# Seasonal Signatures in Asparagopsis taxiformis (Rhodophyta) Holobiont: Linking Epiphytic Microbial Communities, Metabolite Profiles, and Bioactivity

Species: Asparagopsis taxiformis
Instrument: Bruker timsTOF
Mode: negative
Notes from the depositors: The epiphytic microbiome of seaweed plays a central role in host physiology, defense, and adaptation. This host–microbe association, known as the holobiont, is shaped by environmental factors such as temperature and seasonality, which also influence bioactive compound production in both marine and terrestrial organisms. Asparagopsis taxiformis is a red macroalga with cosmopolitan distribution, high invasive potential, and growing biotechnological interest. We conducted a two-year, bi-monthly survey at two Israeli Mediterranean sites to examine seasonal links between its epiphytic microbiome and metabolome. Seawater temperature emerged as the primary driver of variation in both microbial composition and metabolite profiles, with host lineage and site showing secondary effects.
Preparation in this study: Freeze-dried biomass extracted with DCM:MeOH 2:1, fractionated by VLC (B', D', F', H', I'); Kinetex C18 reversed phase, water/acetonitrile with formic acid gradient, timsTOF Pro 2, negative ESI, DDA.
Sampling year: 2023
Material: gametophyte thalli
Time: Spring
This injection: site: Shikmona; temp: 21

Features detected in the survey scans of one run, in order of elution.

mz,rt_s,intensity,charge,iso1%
706.585,641,3.6e3,-,-
804.500,641,2.6e3,-,-
718.863,641,2.2e3,-,-
696.615,641,2.1e3,-,-
511.260,641,2.0e3,-,-
549.423,641,1.9e3,-,-
732.330,641,1.8e3,-,-
129.056,641,1.8e3,-,-
720.126,641,1.7e3,-,-
171.139,641,1.6e3,-,-
614.359,641,1.6e3,-,-
751.537,641,1.5e3,-,-
704.736,641,1.4e3,-,-
680.450,641,1.4e3,-,-
705.044,641,1.3e3,-,-
523.338,641,1.3e3,-,-
725.441,643,3.4e3,-,-
729.433,643,3.3e3,-,-
718.572,643,2.9e3,-,-
525.311,643,2.9e3,-,-
282.281,643,2.8e3,-,-
585.361,643,2.5e3,-,-
553.312,643,2.0e3,-,-
230.831,643,2.0e3,-,-
719.950,643,1.8e3,-,-
455.272,643,1.8e3,-,-
419.302,643,1.3e3,-,-
689.497,643,1.3e3,-,-
963.626,643,1.3e3,-,-
633.286,643,1.2e3,-,-
403.325,645,3.3e3,-,-
418.343,645,2.9e3,-,-
510.263,645,2.7e3,-,-
773.633,645,2.6e3,1,59
977.641,645,2.6e3,1,57
943.139,645,1.8e3,-,-
198.898,645,1.7e3,-,-
487.365,645,1.4e3,-,-
788.673,646,3.6e3,-,-
495.320,646,1.9e3,-,-
554.363,646,1.9e3,-,-
582.358,646,1.8e3,-,-
747.544,646,1.6e3,-,-
531.373,648,1.8e3,-,-
154.948,650,3.6e3,-,-
1211.753,650,3.5e3,1,68
363.185,650,2.4e3,-,-
311.118,650,2.3e3,-,-
477.388,650,2.3e3,-,-
840.478,650,2.0e3,-,-
199.171,650,1.9e3,-,-
1173.761,652,3.2e3,1,82
365.219,652,2.7e3,-,-
795.346,652,2.4e3,-,-
611.453,652,2.1e3,-,-
320.998,652,1.8e3,-,-
653.358,652,1.5e3,-,-
103.004,652,1.5e3,-,-
671.351,652,1.4e3,-,-
656.309,654,3.1e3,-,-
359.014,654,2.6e3,-,-
749.542,654,1.6e3,-,-
671.297,654,1.6e3,-,-
365.266,654,1.5e3,-,-
757.526,654,1.5e3,-,-
645.514,654,1.5e3,-,-
461.350,654,1.2e3,-,-
299.045,656,4.1e3,-,-
539.327,656,4.0e3,1,41
515.282,656,3.4e3,-,-
723.498,656,3.0e3,1,55
611.384,656,2.9e3,1,54
852.522,656,2.8e3,-,-
731.628,656,2.6e3,-,-
719.100,656,2.2e3,-,-
718.826,656,2.2e3,-,-
605.446,656,2.2e3,-,-
727.537,656,2.1e3,-,-
425.185,656,2.0e3,-,-
850.506,656,2.0e3,-,-
718.670,656,1.9e3,-,-
719.776,656,1.9e3,-,-
187.877,656,1.6e3,-,-
718.541,656,1.6e3,-,-
294.180,656,1.6e3,-,-
606.448,656,1.5e3,-,-
717.435,656,1.4e3,-,-
842.608,656,1.3e3,-,-
357.320,658,4.0e3,-,-
479.306,658,4.0e3,1,44
823.645,658,3.7e3,-,-
821.543,658,3.4e3,1,51
718.610,658,3.4e3,-,-
806.515,658,3.2e3,-,-
835.558,658,3.1e3,1,56
833.677,658,2.9e3,-,-
731.439,658,2.8e3,1,50
845.637,658,2.8e3,1,80
719.220,658,2.8e3,3,187
719.484,658,2.6e3,-,-
720.554,658,2.6e3,-,-
719.073,658,2.4e3,-,-
718.931,658,2.3e3,-,-
755.528,658,2.2e3,-,-
421.149,658,2.1e3,-,-
719.711,658,2.1e3,3,83
719.741,658,2.0e3,3,93
791.350,658,2.0e3,-,-
719.791,658,2.0e3,-,-
717.573,658,2.0e3,-,-
569.283,658,2.0e3,-,-
680.619,658,1.9e3,-,-
755.425,658,1.9e3,-,-
719.918,658,1.9e3,-,-
657.335,658,1.9e3,-,-
864.522,658,1.9e3,-,-
625.399,658,1.6e3,-,-
599.368,658,1.5e3,-,-
705.477,658,1.4e3,-,-
486.273,658,1.4e3,-,-
718.483,658,1.3e3,-,-
670.606,658,1.3e3,-,-
443.142,660,2.9e3,-,-
550.386,660,2.8e3,-,-
237.099,660,2.7e3,-,-
719.127,660,2.6e3,-,-
284.262,660,2.5e3,-,-
562.441,660,2.3e3,-,-
174.077,660,2.1e3,-,-
718.706,660,2.0e3,-,-
121.030,660,2.0e3,-,-
253.094,660,1.9e3,-,-
720.022,660,1.8e3,-,-
526.313,660,1.6e3,-,-
720.159,660,1.5e3,-,-
601.355,660,1.5e3,-,-
260.842,660,1.5e3,-,-
715.421,660,1.4e3,-,-
420.153,660,1.3e3,-,-
705.013,660,1.3e3,-,-
586.364,660,1.3e3,-,-
704.938,660,1.3e3,-,-
822.649,661,4.0e3,-,-
1034.537,661,3.4e3,-,-
288.779,661,3.3e3,-,-
114.949,661,2.1e3,-,-
765.556,661,2.0e3,-,-
709.432,661,1.9e3,-,-
410.015,661,1.7e3,-,-
659.380,661,1.3e3,-,-
536.353,663,3.8e3,-,-
485.271,663,3.6e3,-,-
866.537,663,3.4e3,-,-
433.263,663,1.5e3,-,-
591.431,663,1.5e3,-,-
236.106,663,1.5e3,-,-
115.077,663,1.3e3,-,-
683.423,663,1.2e3,-,-
383.175,665,2.4e3,-,-
679.396,665,2.1e3,-,-
779.573,665,1.9e3,-,-
763.578,665,1.8e3,-,-
539.391,665,1.3e3,-,-
242.790,666,4.1e3,-,-
240.792,666,3.3e3,-,-
709.490,666,3.2e3,-,-
759.617,666,2.9e3,1,62
842.490,666,2.6e3,1,62
692.265,666,2.5e3,-,-
669.604,666,2.4e3,-,-
824.648,666,2.1e3,-,-
736.529,666,1.7e3,-,-
759.510,666,1.6e3,-,-
711.422,666,1.5e3,-,-
145.033,666,1.4e3,-,-
867.541,668,2.0e3,-,-
196.843,668,1.9e3,-,-
171.103,668,1.7e3,-,-
459.347,668,1.6e3,-,-
807.519,668,1.6e3,-,-
134.866,668,1.4e3,-,-
339.325,668,1.2e3,-,-
659.430,669,1.8e3,-,-
665.489,669,1.8e3,-,-
575.431,669,1.7e3,-,-
669.301,669,1.4e3,-,-
691.578,671,3.4e3,1,33
343.021,671,2.4e3,-,-
735.527,671,2.0e3,-,-
320.999,671,1.9e3,-,-
801.454,671,1.5e3,-,-
123.902,671,1.4e3,-,-
198.840,672,1.6e3,-,-
853.526,672,1.5e3,-,-
101.934,673,2.9e3,-,-
127.001,673,2.2e3,-,-
292.892,673,1.4e3,-,-
132.868,673,1.1e3,-,-
473.295,674,4.0e3,-,-
475.294,674,2.9e3,-,-
